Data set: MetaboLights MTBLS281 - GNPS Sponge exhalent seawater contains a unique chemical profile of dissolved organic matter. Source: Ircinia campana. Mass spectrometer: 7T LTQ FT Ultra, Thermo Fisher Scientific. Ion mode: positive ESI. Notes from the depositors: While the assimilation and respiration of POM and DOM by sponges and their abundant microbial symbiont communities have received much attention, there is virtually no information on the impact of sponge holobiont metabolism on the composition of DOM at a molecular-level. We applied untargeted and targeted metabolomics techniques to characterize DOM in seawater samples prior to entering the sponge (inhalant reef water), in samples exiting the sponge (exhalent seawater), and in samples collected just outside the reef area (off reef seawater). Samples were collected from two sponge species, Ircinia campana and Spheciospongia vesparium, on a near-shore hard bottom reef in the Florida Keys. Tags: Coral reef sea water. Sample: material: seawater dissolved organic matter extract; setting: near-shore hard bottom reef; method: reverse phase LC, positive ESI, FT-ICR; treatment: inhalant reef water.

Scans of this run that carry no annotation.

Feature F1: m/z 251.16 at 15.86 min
m/z | Intensity [%]
:-: | :-:
163.1878 | 3.60
173.0393 | 2.97
187.1099 | 5.27
189.1353 | 3.22
191.0855 | 10.54
192.1176 | 2.89
193.2455 | 3.08
205.0438 | 21.39
206.9967 | 2.97
209.0751 | 5.18
215.0074 | 7.89
223.0430 | 6.07
233.0035 | 100.00
234.0358 | 5.54

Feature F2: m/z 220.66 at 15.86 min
m/z | Intensity [%]
:-: | :-:
137.1149 | 7.28
160.1562 | 5.30
160.9822 | 19.45
174.0601 | 9.17
175.1022 | 13.84
176.0222 | 7.13
177.0312 | 9.22
178.0207 | 17.40
178.9545 | 23.40
192.1190 | 13.64
193.1776 | 16.30
202.0238 | 58.15
203.1095 | 100.00
204.0468 | 12.74

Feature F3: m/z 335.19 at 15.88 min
m/z | Intensity [%]
:-: | :-:
245.1333 | 3.27
257.1560 | 5.01
261.1344 | 3.52
271.1977 | 8.28
275.1630 | 4.69
279.3041 | 3.65
281.2861 | 5.75
289.0268 | 13.44
290.0835 | 4.18
291.1894 | 3.91
299.1025 | 18.09
307.1174 | 6.52
316.2052 | 4.07
317.0815 | 100.00

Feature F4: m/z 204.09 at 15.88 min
m/z | Intensity [%]
:-: | :-:
83.9675 | 2.95
125.9820 | 65.33
137.9817 | 16.21
143.9642 | 5.91
147.9220 | 2.73
157.9863 | 4.48
159.8048 | 3.15
161.9954 | 7.80
167.9548 | 36.79
172.9061 | 1.88
176.0768 | 10.57
186.0331 | 100.00
187.0512 | 4.42
189.1896 | 4.73

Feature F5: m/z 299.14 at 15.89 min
m/z | Intensity [%]
:-: | :-:
137.9277 | 6.16
149.9965 | 56.20
162.0225 | 34.33
225.1622 | 7.03
235.1364 | 5.33
239.1062 | 14.59
253.0330 | 15.26
256.2755 | 7.21
257.0582 | 16.97
263.1257 | 8.91
271.1044 | 11.62
280.2361 | 5.09
281.1183 | 100.00
282.0691 | 10.05

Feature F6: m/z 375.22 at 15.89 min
m/z | Intensity [%]
:-: | :-:
217.2317 | 3.14
247.0099 | 3.16
283.0680 | 3.05
295.1884 | 3.03
297.1281 | 3.16
311.0599 | 5.78
321.1958 | 3.24
329.1009 | 21.01
330.3081 | 3.50
331.2984 | 7.21
339.1139 | 19.34
356.1725 | 8.18
357.0660 | 100.00
358.0155 | 9.02

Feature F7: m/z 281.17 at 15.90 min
m/z | Intensity [%]
:-: | :-:
185.0385 | 3.68
193.1125 | 2.29
202.9900 | 2.28
219.1545 | 3.04
221.0582 | 9.06
225.1207 | 5.71
235.0515 | 12.31
236.9997 | 3.19
239.1534 | 6.95
245.0339 | 15.20
249.0807 | 4.90
253.1964 | 9.72
263.0770 | 100.00
264.0164 | 5.62

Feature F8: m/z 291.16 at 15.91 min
m/z | Intensity [%]
:-: | :-:
175.0971 | 3.38
187.0510 | 2.49
215.1806 | 2.50
226.9644 | 4.51
229.2236 | 2.68
231.0368 | 9.72
235.1476 | 2.84
245.0928 | 17.10
247.0261 | 2.39
249.0753 | 3.92
255.0953 | 11.24
263.1192 | 9.55
273.0469 | 100.00
274.0515 | 4.16

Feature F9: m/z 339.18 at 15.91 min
m/z | Intensity [%]
:-: | :-:
166.8629 | 3.72
234.9999 | 4.34
241.2059 | 3.51
274.9870 | 6.10
277.1004 | 7.70
279.1643 | 5.63
293.1109 | 12.18
294.1956 | 6.47
294.9702 | 5.88
303.2215 | 11.87
309.1584 | 3.99
310.9796 | 4.93
321.0080 | 100.00
322.1677 | 12.83

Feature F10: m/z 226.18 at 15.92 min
m/z | Intensity [%]
:-: | :-:
97.9956 | 1.10
109.9856 | 1.52
117.0473 | 6.73
124.1442 | 2.32
166.0310 | 4.67
168.1590 | 1.13
180.0737 | 11.42
180.9883 | 2.08
184.9968 | 2.61
190.1375 | 4.12
194.1277 | 1.32
198.0954 | 8.72
208.0352 | 100.00
209.0329 | 4.36

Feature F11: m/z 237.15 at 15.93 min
m/z | Intensity [%]
:-: | :-:
137.0099 | 5.43
153.0439 | 4.39
159.0712 | 6.67
162.9730 | 4.87
173.1710 | 6.71
175.1998 | 4.77
177.1014 | 8.01
179.1930 | 3.85
191.1213 | 22.45
192.9621 | 7.79
194.9986 | 14.50
200.9883 | 6.19
209.0868 | 9.86
219.0909 | 100.00

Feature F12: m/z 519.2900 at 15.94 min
m/z | Intensity [%]
:-: | :-:
381.0909 | 3.86
391.3621 | 12.36
456.0251 | 4.60
457.1662 | 6.17
459.0339 | 4.39
465.1835 | 4.15
472.9956 | 11.58
474.1487 | 4.87
475.0963 | 10.11
483.1607 | 29.15
484.1370 | 3.80
500.2864 | 4.68
501.1513 | 100.00
502.1148 | 14.09

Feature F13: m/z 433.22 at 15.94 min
m/z | Intensity [%]
:-: | :-:
305.1294 | 3.47
355.4112 | 3.66
369.2063 | 10.17
371.1567 | 4.28
373.1456 | 4.71
387.1434 | 7.20
388.0932 | 7.34
389.1698 | 7.76
391.1642 | 3.76
397.1360 | 15.73
405.2333 | 3.83
414.1357 | 3.52
415.1136 | 100.00
416.2031 | 8.13

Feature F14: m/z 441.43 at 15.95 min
m/z | Intensity [%]
:-: | :-:
313.2859 | 4.61
377.2270 | 7.90
378.1725 | 7.18
379.2567 | 5.21
381.0841 | 5.24
387.1933 | 5.04
395.0321 | 6.11
396.0696 | 8.86
398.2439 | 5.21
405.0981 | 15.33
409.1248 | 4.07
413.1803 | 6.23
423.1292 | 100.00
424.1432 | 30.96

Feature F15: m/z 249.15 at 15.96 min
m/z | Intensity [%]
:-: | :-:
161.1181 | 4.34
175.1198 | 5.35
185.0591 | 6.32
187.0477 | 5.59
189.0706 | 10.90
191.0450 | 4.92
193.1693 | 4.20
203.0175 | 27.78
205.2146 | 5.44
206.9734 | 8.35
212.9908 | 10.14
221.1460 | 6.92
231.0382 | 100.00
231.8919 | 4.23

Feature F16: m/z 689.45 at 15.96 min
m/z | Intensity [%]
:-: | :-:
300.9018 | 4.20
490.7822 | 3.45
562.2113 | 3.52
563.4940 | 4.40
609.9607 | 4.60
625.2755 | 4.32
635.2945 | 4.69
643.2342 | 9.79
645.4105 | 4.83
653.1603 | 18.51
653.8940 | 4.46
671.0964 | 100.00
672.0265 | 30.13
680.4878 | 4.62

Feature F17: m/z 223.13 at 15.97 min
m/z | Intensity [%]
:-: | :-:
135.1071 | 7.43
139.0835 | 10.39
145.1056 | 4.24
149.0290 | 6.12
151.0723 | 8.16
163.1189 | 20.13
165.1381 | 14.70
167.1165 | 4.19
177.0723 | 28.98
178.9795 | 7.81
181.0463 | 10.81
187.0485 | 15.56
195.0768 | 21.73
205.0331 | 100.00

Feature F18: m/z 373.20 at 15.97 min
m/z | Intensity [%]
:-: | :-:
245.0322 | 3.38
295.1442 | 3.25
309.1533 | 9.40
311.2522 | 3.53
313.0776 | 6.76
319.3903 | 4.53
327.1220 | 29.83
328.1222 | 4.43
329.0931 | 7.26
337.1656 | 11.94
345.2504 | 4.05
354.2637 | 13.98
355.1375 | 100.00
356.1339 | 10.39

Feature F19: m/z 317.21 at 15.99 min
m/z | Intensity [%]
:-: | :-:
122.9176 | 2.95
207.0526 | 2.74
239.2030 | 3.65
243.1794 | 3.18
253.2189 | 6.54
255.1309 | 4.30
257.0511 | 6.54
259.0057 | 4.11
271.0850 | 14.99
273.0300 | 3.37
281.0941 | 12.87
285.0951 | 3.81
289.0917 | 5.49
299.1296 | 100.00

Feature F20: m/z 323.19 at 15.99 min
m/z | Intensity [%]
:-: | :-:
235.1326 | 4.84
249.0417 | 3.77
259.0250 | 5.06
260.2512 | 11.44
261.2332 | 6.88
263.0391 | 8.80
277.0809 | 15.86
278.1058 | 5.39
279.2607 | 6.12
287.1077 | 17.46
290.9331 | 4.26
295.1142 | 4.71
304.1241 | 4.28
305.0492 | 100.00

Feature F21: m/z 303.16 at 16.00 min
m/z | Intensity [%]
:-: | :-:
201.2172 | 3.06
229.1030 | 2.38
239.1130 | 3.26
241.1469 | 2.64
243.0619 | 4.61
247.1166 | 6.30
257.1634 | 11.87
259.0823 | 4.53
261.0875 | 5.08
267.1064 | 10.79
275.2340 | 5.33
284.1812 | 2.91
285.0723 | 100.00
286.1049 | 2.97

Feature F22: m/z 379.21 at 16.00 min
m/z | Intensity [%]
:-: | :-:
263.2820 | 3.04
291.0146 | 3.12
301.2055 | 2.97
315.0744 | 7.67
316.0672 | 3.20
319.0797 | 6.04
333.0476 | 14.53
334.0759 | 4.31
337.0907 | 3.22
343.0412 | 19.02
347.1271 | 4.85
351.1156 | 3.93
361.0678 | 100.00
362.0670 | 13.94

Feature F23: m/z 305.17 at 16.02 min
m/z | Intensity [%]
:-: | :-:
203.0594 | 4.37
205.0456 | 4.46
229.0676 | 2.43
231.1557 | 2.81
241.2321 | 5.87
245.0076 | 8.33
247.1197 | 8.13
259.0167 | 13.23
261.2309 | 3.36
263.1410 | 4.86
269.1736 | 13.56
273.1303 | 3.84
277.0301 | 5.44
287.0631 | 100.00

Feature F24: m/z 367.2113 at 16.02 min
m/z | Intensity [%]
:-: | :-:
241.2473 | 2.93
287.1107 | 3.81
294.9049 | 3.20
303.1190 | 3.37
305.1376 | 3.05
307.1154 | 5.18
321.0809 | 15.53
322.0088 | 8.24
331.1214 | 21.95
337.2117 | 2.99
339.1597 | 7.53
348.2790 | 8.23
349.1141 | 100.00
349.9816 | 15.82

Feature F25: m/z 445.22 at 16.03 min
m/z | Intensity [%]
:-: | :-:
329.0550 | 5.36
367.0743 | 4.23
381.0514 | 16.94
383.1815 | 6.48
385.1076 | 6.13
391.2985 | 3.39
399.1302 | 12.30
400.0886 | 4.27
401.2685 | 8.92
409.0950 | 19.68
417.1944 | 3.76
426.3051 | 5.92
427.0883 | 100.00
428.1376 | 11.11

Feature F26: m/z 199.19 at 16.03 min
m/z | Intensity [%]
:-: | :-:
82.9589 | 23.29
83.9549 | 16.06
96.0049 | 17.67
97.0229 | 20.31
97.9139 | 18.15
107.0315 | 11.71
122.1577 | 20.67
126.0059 | 11.21
139.0534 | 9.87
156.9536 | 20.89
157.9177 | 12.68
166.9189 | 11.02
171.0515 | 32.86
181.0600 | 100.00

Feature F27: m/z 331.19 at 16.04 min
m/z | Intensity [%]
:-: | :-:
243.2648 | 3.25
247.2175 | 3.59
257.1114 | 3.69
267.1384 | 4.43
269.2142 | 4.05
271.1748 | 5.18
273.2757 | 3.25
285.1206 | 18.49
287.1627 | 4.91
289.2513 | 3.21
295.0711 | 15.05
303.1581 | 3.83
313.1124 | 100.00
314.1199 | 3.29

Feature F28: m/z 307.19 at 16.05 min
m/z | Intensity [%]
:-: | :-:
229.0229 | 3.92
243.1507 | 4.98
247.1237 | 7.98
249.1760 | 6.87
251.1264 | 4.00
261.0929 | 11.88
263.1672 | 5.13
265.1911 | 3.74
271.1350 | 21.91
275.1113 | 8.27
279.0808 | 4.57
288.1718 | 3.78
289.0531 | 100.00
290.0944 | 5.33

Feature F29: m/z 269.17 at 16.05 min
m/z | Intensity [%]
:-: | :-:
181.0557 | 3.81
195.1982 | 3.35
209.1197 | 4.97
211.0083 | 3.97
213.0417 | 3.01
215.1788 | 3.77
223.0499 | 14.38
225.1904 | 3.93
227.0360 | 5.26
233.0752 | 11.77
239.2096 | 3.36
241.0953 | 6.58
251.0949 | 100.00
251.9226 | 3.08

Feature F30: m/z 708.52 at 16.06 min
m/z | Intensity [%]
:-: | :-:
341.4023 | 15.92
482.2069 | 8.18
492.4013 | 9.03
562.2626 | 11.53
566.3678 | 11.00
647.0978 | 19.54
659.2162 | 11.58
663.6429 | 11.02
664.2176 | 25.83
665.3053 | 25.83
671.9960 | 29.25
690.0048 | 100.00
690.5732 | 18.20
691.1514 | 34.42
